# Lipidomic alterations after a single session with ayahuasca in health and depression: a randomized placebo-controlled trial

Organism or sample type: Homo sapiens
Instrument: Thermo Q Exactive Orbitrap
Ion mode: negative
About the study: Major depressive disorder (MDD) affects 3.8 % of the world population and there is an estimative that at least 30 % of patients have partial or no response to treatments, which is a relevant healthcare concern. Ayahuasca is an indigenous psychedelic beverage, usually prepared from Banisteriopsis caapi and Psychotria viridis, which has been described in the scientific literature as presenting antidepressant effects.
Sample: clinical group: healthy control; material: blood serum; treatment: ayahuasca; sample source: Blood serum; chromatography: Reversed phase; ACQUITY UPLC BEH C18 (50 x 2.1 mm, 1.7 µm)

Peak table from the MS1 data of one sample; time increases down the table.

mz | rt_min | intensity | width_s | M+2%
639.5686 | 9.28 | 3.4e5 | 12 | -
516.9351 | 9.28 | 1.6e5 | 4 | -
429.2123 | 9.28 | 1.4e5 | 7 | -
229.1444 | 9.28 | 1.2e5 | 20 | -
213.0155 | 9.28 | 1.1e5 | 9 | -
407.2935 | 9.28 | 1.0e5 | 5 | -
453.2988 | 9.29 | 3.0e5 | 6 | -
259.1188 | 9.29 | 2.0e5 | 45 | -
243.1602 | 9.29 | 2.0e5 | 6 | -
562.2890 | 9.29 | 1.9e5 | 25 | -
269.0133 | 9.29 | 1.4e5 | 5 | -
173.1183 | 9.29 | 1.2e5 | 5 | -
336.9644 | 9.30 | 1.9e5 | 30 | -
331.1399 | 9.30 | 1.6e5 | 12 | -
216.9195 | 9.30 | 1.6e5 | 4 | -
200.9451 | 9.30 | 1.4e5 | 27 | -
379.2522 | 9.30 | 1.2e5 | 6 | -
313.2386 | 9.30 | 9.9e4 | 8 | -
846.6196 | 9.30 | 8.8e4 | 7 | -
870.6239 | 9.31 | 4.7e5 | 28 | -
640.5710 | 9.31 | 1.7e5 | 9 | -
343.1760 | 9.31 | 1.3e5 | 22 | -
197.9632 | 9.31 | 1.2e5 | 10 | -
227.1291 | 9.31 | 1.2e5 | 15 | -
197.3093 | 9.31 | 9.6e4 | 11 | -
183.0048 | 9.31 | 9.4e4 | 7 | -
137.0275 | 9.32 | 4.4e5 | 15 | -
588.3071 | 9.32 | 2.1e5 | 19 | -
801.2635 | 9.32 | 1.9e5 | 32 | -
156.9985 | 9.32 | 1.8e5 | 15 | -
803.2632 | 9.32 | 1.7e5 | 4 | -
285.2711 | 9.32 | 1.5e5 | 18 | -
264.9462 | 9.32 | 1.5e5 | 7 | -
778.5879 | 9.32 | 1.4e5 | 9 | -
378.0592 | 9.32 | 1.3e5 | 13 | -
153.0922 | 9.32 | 1.3e5 | 6 | -
345.1556 | 9.32 | 1.3e5 | 8 | -
270.2522 | 9.32 | 1.2e5 | 18 | -
186.1135 | 9.32 | 9.9e4 | 8 | -
329.1607 | 9.34 | 2.1e5 | 29 | -
144.1111 | 9.34 | 2.0e5 | 76 | -
603.3064 | 9.34 | 1.6e5 | 7 | -
283.1916 | 9.34 | 1.5e5 | 8 | -
403.2334 | 9.34 | 1.3e5 | 10 | -
209.0044 | 9.34 | 1.3e5 | 6 | -
141.0111 | 9.35 | 2.7e5 | 10 | -
123.9020 | 9.35 | 1.4e5 | 22 | -
162.0198 | 9.35 | 1.2e5 | 5 | -
642.2634 | 9.35 | 1.1e5 | 6 | -
463.3284 | 9.36 | 1.9e5 | 29 | -
642.5428 | 9.36 | 1.5e5 | 13 | -
686.5686 | 9.36 | 1.4e5 | 33 | -
893.6110 | 9.37 | 2.8e5 | 29 | -
415.1978 | 9.37 | 1.4e5 | 5 | -
519.3493 | 9.37 | 1.1e5 | 5 | -
267.2330 | 9.37 | 1.1e5 | 11 | -
227.1654 | 9.38 | 1.8e5 | 108 | -
159.9757 | 9.38 | 9.8e4 | 7 | -
465.0357 | 9.40 | 1.7e5 | 9 | -
301.1295 | 9.40 | 1.3e5 | 7 | -
363.2025 | 9.40 | 1.2e5 | 4 | -
134.8655 | 9.40 | 9.8e4 | 7 | -
178.1237 | 9.40 | 9.8e4 | 6 | -
496.3407 | 9.40 | 9.2e4 | 4 | -
479.3748 | 9.41 | 1.7e5 | 12 | -
434.8614 | 9.41 | 1.5e5 | 14 | -
684.5979 | 9.41 | 1.3e5 | 6 | -
299.1865 | 9.41 | 1.2e5 | 6 | -
169.0170 | 9.41 | 1.2e5 | 25 | -
630.3418 | 9.41 | 1.2e5 | 20 | -
345.1921 | 9.41 | 9.7e4 | 7 | -
252.9789 | 9.41 | 9.5e4 | 9 | -
640.2661 | 9.42 | 2.7e5 | 24 | -
681.3022 | 9.42 | 2.0e5 | 5 | -
243.1602 | 9.42 | 1.3e5 | 14 | -
275.1505 | 9.42 | 1.3e5 | 9 | -
347.1711 | 9.42 | 1.3e5 | 7 | -
490.8732 | 9.42 | 1.0e5 | 4 | -
690.3646 | 9.42 | 9.7e4 | 20 | -
393.1708 | 9.42 | 9.5e4 | 4 | -
475.2542 | 9.43 | 1.6e5 | 4 | -
345.1555 | 9.43 | 1.5e5 | 41 | -
301.0777 | 9.43 | 1.4e5 | 19 | -
354.0141 | 9.43 | 1.2e5 | 6 | -
224.9929 | 9.43 | 1.2e5 | 4 | -
227.0927 | 9.43 | 1.1e5 | 7 | -
408.8699 | 9.43 | 1.1e5 | 9 | -
473.3841 | 9.44 | 2.8e5 | 6 | -
241.1811 | 9.44 | 1.0e5 | 5 | -
465.0462 | 9.46 | 1.8e5 | 14 | -
159.1026 | 9.46 | 1.2e5 | 14 | -
830.5915 | 9.47 | 1.8e5 | 25 | -
226.1451 | 9.47 | 1.5e5 | 11 | -
148.9701 | 9.47 | 1.2e5 | 13 | -
317.1968 | 9.47 | 1.2e5 | 6 | -
194.9281 | 9.47 | 1.2e5 | 11 | -
742.2994 | 9.47 | 1.2e5 | 9 | -
445.2437 | 9.47 | 1.1e5 | 13 | -
547.2964 | 9.48 | 1.7e5 | 7 | -
155.1078 | 9.48 | 1.5e5 | 17 | -
157.0506 | 9.48 | 1.3e5 | 12 | -
153.0920 | 9.48 | 1.0e5 | 6 | -
665.5832 | 9.48 | 1.0e5 | 7 | -
403.2337 | 9.48 | 9.8e4 | 11 | -
209.0044 | 9.48 | 9.6e4 | 5 | -
216.9201 | 9.49 | 1.7e5 | 9 | -
341.1962 | 9.49 | 1.5e5 | 5 | -
475.3106 | 9.49 | 1.4e5 | 5 | -
412.9507 | 9.49 | 1.4e5 | 10 | -
415.2334 | 9.49 | 1.3e5 | 10 | -
778.5872 | 9.49 | 1.3e5 | 10 | -
192.1393 | 9.49 | 1.2e5 | 8 | -
479.3053 | 9.49 | 1.1e5 | 6 | -
276.9314 | 9.50 | 1.7e5 | 49 | -
356.9649 | 9.50 | 1.4e5 | 36 | -
313.2386 | 9.50 | 1.1e5 | 7 | -
358.9456 | 9.50 | 1.0e5 | 7 | -
141.0224 | 9.52 | 2.3e5 | 12 | -
145.0870 | 9.52 | 1.4e5 | 13 | -
579.5350 | 9.52 | 1.2e5 | 13 | -
216.9945 | 9.53 | 3.6e5 | 33 | -
486.3101 | 9.53 | 1.4e5 | 18 | -
301.0109 | 9.53 | 1.4e5 | 24 | -
217.0877 | 9.54 | 1.8e5 | 80 | -
267.2328 | 9.54 | 1.3e5 | 9 | -
187.1341 | 9.54 | 1.2e5 | 4 | -
173.0455 | 9.54 | 1.0e5 | 7 | -
360.0169 | 9.55 | 2.1e5 | 27 | -
465.5780 | 9.55 | 1.8e5 | 11 | -
418.9136 | 9.55 | 1.4e5 | 11 | -
311.9018 | 9.55 | 1.1e5 | 8 | -
229.0450 | 9.55 | 8.3e4 | 6 | -
140.9735 | 9.55 | 7.9e4 | 7 | -
255.1239 | 9.57 | 1.6e5 | 32 | -
379.2522 | 9.57 | 1.4e5 | 11 | -
245.1032 | 9.57 | 1.1e5 | 6 | -
614.9850 | 9.57 | 1.1e5 | 15 | -
264.9463 | 9.58 | 1.5e5 | 35 | -
532.9815 | 9.58 | 1.3e5 | 10 | -
512.3305 | 9.58 | 1.2e5 | 7 | -
225.1136 | 9.58 | 9.8e4 | 6 | -
305.1607 | 9.58 | 9.5e4 | 6 | -
126.9872 | 9.58 | 8.3e4 | 10 | -
361.0121 | 9.59 | 1.7e5 | 35 | -
126.9051 | 9.59 | 1.5e5 | 14 | -
354.0141 | 9.59 | 1.3e5 | 9 | -
173.0818 | 9.59 | 1.1e5 | 14 | -
280.9743 | 9.60 | 2.0e5 | 42 | -
558.3025 | 9.60 | 1.6e5 | 38 | -
815.6281 | 9.60 | 1.4e5 | 22 | -
327.2541 | 9.60 | 1.3e5 | 41 | -
293.8914 | 9.60 | 1.2e5 | 11 | -
465.0355 | 9.60 | 1.2e5 | 9 | -
383.2804 | 9.60 | 8.2e4 | 5 | -
137.0275 | 9.61 | 4.1e5 | 35 | -
217.0131 | 9.61 | 3.6e5 | 12 | -
140.9722 | 9.61 | 1.4e5 | 38 | -
389.1818 | 9.61 | 1.3e5 | 9 | -
137.0246 | 9.61 | 1.1e5 | 25 | -
294.1791 | 9.61 | 9.9e4 | 6 | -
132.8679 | 9.62 | 2.1e5 | 44 | -
375.2025 | 9.62 | 1.8e5 | 6 | -
201.0769 | 9.62 | 1.6e5 | 42 | -
171.0665 | 9.62 | 1.0e5 | 11 | -
637.2538 | 9.62 | 1.0e5 | 6 | -
461.2400 | 9.62 | 8.5e4 | 12 | -
141.0121 | 9.64 | 1.9e5 | 5 | -
603.3064 | 9.64 | 1.6e5 | 33 | -
315.9275 | 9.64 | 1.4e5 | 9 | -
741.3347 | 9.64 | 1.4e5 | 10 | -
204.0265 | 9.64 | 1.3e5 | 20 | -
645.2966 | 9.64 | 1.2e5 | 7 | -
577.2333 | 9.64 | 1.2e5 | 5 | -
363.0426 | 9.64 | 1.0e5 | 9 | -
831.5951 | 9.64 | 9.9e4 | 9 | -
134.8653 | 9.65 | 1.1e5 | 10 | -
545.0147 | 9.65 | 1.0e5 | 10 | -
229.1444 | 9.65 | 1.0e5 | 8 | -
623.5624 | 9.65 | 8.9e4 | 12 | -
141.0110 | 9.66 | 2.5e5 | 12 | -
767.2857 | 9.66 | 1.4e5 | 9 | -
389.2184 | 9.66 | 1.1e5 | 3 | -
345.1919 | 9.66 | 1.1e5 | 8 | -
472.9167 | 9.66 | 1.0e5 | 12 | -
478.9864 | 9.66 | 9.9e4 | 8 | -
441.0180 | 9.67 | 2.0e5 | 54 | -
415.1977 | 9.67 | 1.2e5 | 18 | -
344.9988 | 9.67 | 1.1e5 | 6 | -
285.2708 | 9.69 | 1.7e5 | 6 | -
245.9970 | 9.69 | 1.4e5 | 6 | -
803.2622 | 9.69 | 1.3e5 | 24 | -
371.2077 | 9.69 | 1.2e5 | 12 | -
301.9807 | 9.69 | 1.2e5 | 10 | -
209.0672 | 9.69 | 1.0e5 | 4 | -
407.2814 | 9.69 | 8.7e4 | 4 | -
532.9817 | 9.70 | 1.4e5 | 15 | -
459.2609 | 9.70 | 1.1e5 | 14 | -
141.0921 | 9.70 | 1.1e5 | 6 | -
346.8787 | 9.70 | 9.9e4 | 12 | -
216.9923 | 9.71 | 4.4e5 | 74 | -
173.0819 | 9.71 | 1.2e5 | 9 | -
227.1291 | 9.71 | 1.2e5 | 12 | -
393.1707 | 9.71 | 1.2e5 | 5 | -
257.0520 | 9.71 | 1.0e5 | 10 | -
417.2502 | 9.71 | 8.5e4 | 6 | -
224.9930 | 9.72 | 1.6e5 | 31 | -
173.1183 | 9.72 | 1.4e5 | 48 | -
178.0955 | 9.72 | 1.1e5 | 13 | -
313.2387 | 9.72 | 1.1e5 | 6 | -
226.1450 | 9.72 | 8.4e4 | 5 | -
209.0044 | 9.73 | 1.0e5 | 9 | -
305.1606 | 9.73 | 1.0e5 | 7 | -
215.1654 | 9.73 | 8.0e4 | 5 | -
216.9889 | 9.75 | 1.6e5 | 6 | -
267.2332 | 9.75 | 1.1e5 | 6 | -
496.3388 | 9.75 | 1.1e5 | 4 | -
122.0330 | 9.75 | 1.1e5 | 5 | -
403.2336 | 9.75 | 1.0e5 | 9 | -
531.2838 | 9.76 | 1.7e5 | 7 | -
241.1809 | 9.76 | 1.3e5 | 10 | -
131.0714 | 9.76 | 1.3e5 | 12 | -
317.1970 | 9.76 | 1.2e5 | 16 | -
359.2080 | 9.76 | 1.1e5 | 9 | -
269.0135 | 9.76 | 9.5e4 | 4 | -
169.9288 | 9.77 | 3.8e5 | 31 | -
442.9797 | 9.77 | 1.7e5 | 46 | -
123.9021 | 9.77 | 1.6e5 | 17 | -
157.0506 | 9.77 | 1.4e5 | 11 | -
301.1295 | 9.77 | 1.3e5 | 10 | -
445.2578 | 9.77 | 1.3e5 | 7 | -
681.3021 | 9.77 | 1.3e5 | 23 | -
354.0139 | 9.77 | 1.1e5 | 15 | -
276.9587 | 9.77 | 9.8e4 | 7 | -
433.3170 | 9.77 | 9.1e4 | 7 | -
182.9886 | 9.77 | 8.3e4 | 6 | -
141.0112 | 9.78 | 2.4e5 | 14 | -
315.1813 | 9.78 | 1.3e5 | 9 | -
155.1078 | 9.78 | 1.2e5 | 10 | -
227.0926 | 9.78 | 1.1e5 | 7 | -
361.2236 | 9.78 | 1.0e5 | 7 | -
249.1498 | 9.78 | 8.9e4 | 6 | -
149.0094 | 9.79 | 1.3e5 | 16 | -
216.0044 | 9.79 | 1.2e5 | 7 | -
131.0615 | 9.79 | 9.7e4 | 4 | -
194.9281 | 9.81 | 1.1e5 | 15 | -
408.8702 | 9.81 | 1.1e5 | 4 | -
165.0408 | 9.81 | 1.0e5 | 6 | -
621.0021 | 9.81 | 1.0e5 | 9 | -
293.8914 | 9.82 | 1.5e5 | 5 | -
378.9851 | 9.82 | 1.4e5 | 48 | -
418.9128 | 9.82 | 1.3e5 | 12 | -
510.9183 | 9.82 | 1.3e5 | 7 | -
122.0329 | 9.82 | 1.1e5 | 4 | -
551.3629 | 9.82 | 1.0e5 | 9 | -
142.0122 | 9.82 | 9.9e4 | 5 | -
465.0397 | 9.82 | 8.5e4 | 10 | -
550.5291 | 9.83 | 2.1e5 | 12 | -
141.0122 | 9.83 | 1.8e5 | 9 | -
387.3300 | 9.83 | 1.4e5 | 8 | -
248.0801 | 9.83 | 1.4e5 | 20 | -
278.0007 | 9.84 | 1.6e5 | 13 | -
197.9632 | 9.84 | 1.5e5 | 15 | -
141.0246 | 9.84 | 1.3e5 | 7 | -
353.3426 | 9.85 | 2.3e5 | 51 | -
125.0972 | 9.85 | 1.7e5 | 26 | -
113.0608 | 9.85 | 1.6e5 | 46 | -
200.1738 | 9.85 | 1.4e5 | 15 | -
149.0608 | 9.85 | 1.1e5 | 7 | -
213.0157 | 9.85 | 1.0e5 | 12 | -
118.0411 | 9.85 | 9.9e4 | 11 | -
684.5973 | 9.87 | 1.4e5 | 4 | -
512.3274 | 9.87 | 1.3e5 | 8 | -
116.9286 | 9.87 | 1.1e5 | 10 | -
361.1872 | 9.87 | 1.1e5 | 10 | -
465.5747 | 9.87 | 9.9e4 | 14 | -
216.9945 | 9.88 | 3.3e5 | 5 | -
487.2911 | 9.88 | 9.0e4 | 4 | -
162.0196 | 9.89 | 1.4e5 | 6 | -
243.1601 | 9.89 | 1.3e5 | 7 | -
229.1444 | 9.89 | 1.3e5 | 15 | -
315.9275 | 9.89 | 1.3e5 | 11 | -
270.2522 | 9.89 | 1.1e5 | 12 | -
100.9337 | 9.89 | 1.1e5 | 4 | -
289.1295 | 9.89 | 1.1e5 | 11 | -
619.5672 | 9.89 | 1.1e5 | 9 | -
642.2640 | 9.89 | 1.1e5 | 4 | -
178.0955 | 9.90 | 1.4e5 | 13 | -
767.2858 | 9.90 | 1.3e5 | 9 | -
276.9432 | 9.90 | 1.2e5 | 20 | -
294.1793 | 9.90 | 1.1e5 | 7 | -
371.2073 | 9.90 | 1.1e5 | 3 | -
494.8990 | 9.90 | 9.9e4 | 7 | -
189.9796 | 9.90 | 8.8e4 | 10 | -
558.3023 | 9.92 | 1.7e5 | 14 | -
816.5764 | 9.92 | 1.3e5 | 9 | -
171.0201 | 9.92 | 1.1e5 | 9 | -
305.1607 | 9.92 | 1.1e5 | 6 | -
141.0920 | 9.92 | 9.0e4 | 4 | -
478.9860 | 9.92 | 8.8e4 | 7 | -
465.4310 | 9.93 | 1.7e5 | 9 | -
216.9887 | 9.93 | 1.7e5 | 10 | -
252.9788 | 9.93 | 1.4e5 | 22 | -
630.3415 | 9.93 | 1.1e5 | 10 | -
389.2184 | 9.93 | 1.0e5 | 8 | -
269.0132 | 9.94 | 1.2e5 | 10 | -
463.3285 | 9.94 | 1.1e5 | 5 | -
301.0108 | 9.95 | 1.7e5 | 6 | -
285.2708 | 9.95 | 1.6e5 | 9 | -
413.2190 | 9.95 | 1.3e5 | 8 | -
336.9517 | 9.95 | 1.2e5 | 18 | -
227.1293 | 9.95 | 1.2e5 | 4 | -
431.2286 | 9.96 | 1.5e5 | 38 | -
486.3103 | 9.96 | 1.2e5 | 12 | -
475.2548 | 9.96 | 1.2e5 | 26 | -
459.2602 | 9.96 | 1.2e5 | 4 | -
313.9311 | 9.98 | 2.7e5 | 36 | -
199.1340 | 9.98 | 2.0e5 | 61 | -
202.9969 | 9.98 | 1.7e5 | 63 | -
507.4787 | 9.98 | 1.5e5 | 4 | -
255.1240 | 9.98 | 1.4e5 | 9 | -
509.3163 | 9.98 | 1.3e5 | 4 | -
403.1972 | 9.98 | 1.3e5 | 9 | -
461.2400 | 9.98 | 1.3e5 | 11 | -
471.2805 | 9.98 | 1.2e5 | 9 | -
127.0764 | 9.98 | 1.1e5 | 9 | -
653.5836 | 9.99 | 2.0e5 | 12 | -
526.3312 | 9.99 | 1.8e5 | 26 | -
457.9989 | 9.99 | 1.4e5 | 37 | -
637.3058 | 9.99 | 1.4e5 | 17 | -
285.2074 | 9.99 | 1.3e5 | 17 | -
194.9281 | 9.99 | 9.9e4 | 4 | -
363.0428 | 10.00 | 1.2e5 | 15 | -
405.2136 | 10.00 | 9.0e4 | 8 | -
268.9016 | 10.01 | 1.4e5 | 28 | -
545.0151 | 10.01 | 1.2e5 | 6 | -
155.1078 | 10.02 | 1.3e5 | 9 | -
516.9354 | 10.02 | 1.2e5 | 17 | -
132.8679 | 10.02 | 1.1e5 | 3 | -
491.3413 | 10.04 | 4.2e5 | 6 | -
217.0139 | 10.04 | 3.5e5 | 7 | -
666.3185 | 10.04 | 1.9e5 | 10 | -
664.3804 | 10.04 | 1.3e5 | 9 | -
137.0275 | 10.05 | 4.0e5 | 9 | -
343.1763 | 10.05 | 1.5e5 | 26 | -
389.1818 | 10.05 | 1.3e5 | 8 | -
445.2437 | 10.05 | 1.3e5 | 4 | -
213.0156 | 10.05 | 1.2e5 | 5 | -
182.9887 | 10.05 | 1.2e5 | 7 | -
241.1809 | 10.05 | 1.2e5 | 7 | -
168.0197 | 10.06 | 1.9e5 | 62 | -
180.0667 | 10.06 | 1.7e5 | 23 | -
568.3539 | 10.06 | 1.4e5 | 40 | -
469.3119 | 10.06 | 1.2e5 | 8 | -
221.9994 | 10.07 | 9.6e4 | 6 | -
467.2862 | 10.09 | 2.2e5 | 9 | -
415.1975 | 10.09 | 1.3e5 | 7 | -
492.9620 | 10.10 | 1.4e5 | 9 | -
178.1238 | 10.10 | 1.3e5 | 9 | -
549.5253 | 10.11 | 4.6e5 | 27 | -
484.3130 | 10.11 | 4.5e5 | 30 | -
621.5825 | 10.11 | 2.0e5 | 24 | -
375.1664 | 10.11 | 1.6e5 | 16 | -
645.2969 | 10.11 | 1.4e5 | 5 | -
192.1395 | 10.11 | 1.4e5 | 9 | -
298.2468 | 10.11 | 1.1e5 | 7 | -
331.1401 | 10.12 | 2.0e5 | 17 | -
407.1873 | 10.12 | 1.5e5 | 6 | -
371.2077 | 10.12 | 1.5e5 | 14 | -
245.1032 | 10.12 | 1.5e5 | 16 | -
226.1451 | 10.12 | 1.3e5 | 7 | -
490.2510 | 10.12 | 1.2e5 | 9 | -
671.2966 | 10.13 | 2.6e5 | 5 | -
828.2827 | 10.13 | 2.0e5 | 6 | -
378.0586 | 10.13 | 1.9e5 | 16 | -
461.2399 | 10.13 | 1.6e5 | 11 | -
173.0819 | 10.13 | 1.5e5 | 22 | -
387.3303 | 10.13 | 1.5e5 | 9 | -
287.9117 | 10.13 | 1.4e5 | 18 | -
127.0400 | 10.13 | 1.2e5 | 7 | -
315.1812 | 10.13 | 1.1e5 | 9 | -
561.3256 | 10.15 | 3.5e5 | 4 | -
469.3120 | 10.15 | 2.5e5 | 8 | -
686.5688 | 10.15 | 1.9e5 | 17 | -
156.9985 | 10.15 | 1.8e5 | 6 | -
531.2843 | 10.15 | 1.7e5 | 17 | -
371.1710 | 10.15 | 1.7e5 | 32 | -
224.0235 | 10.15 | 1.5e5 | 6 | -
448.3353 | 10.15 | 1.5e5 | 8 | -
681.3029 | 10.15 | 1.5e5 | 4 | -
224.9930 | 10.15 | 1.4e5 | 7 | -
588.3062 | 10.15 | 1.2e5 | 4 | -
137.0274 | 10.16 | 4.0e5 | 5 | -
301.1660 | 10.16 | 2.3e5 | 10 | -
804.2631 | 10.16 | 2.1e5 | 7 | -
200.1737 | 10.16 | 1.9e5 | 17 | -
431.2291 | 10.16 | 1.8e5 | 9 | -
473.2818 | 10.16 | 1.6e5 | 6 | -
563.2841 | 10.16 | 1.6e5 | 12 | -
375.2027 | 10.16 | 1.5e5 | 6 | -
283.1551 | 10.17 | 1.5e5 | 6 | -
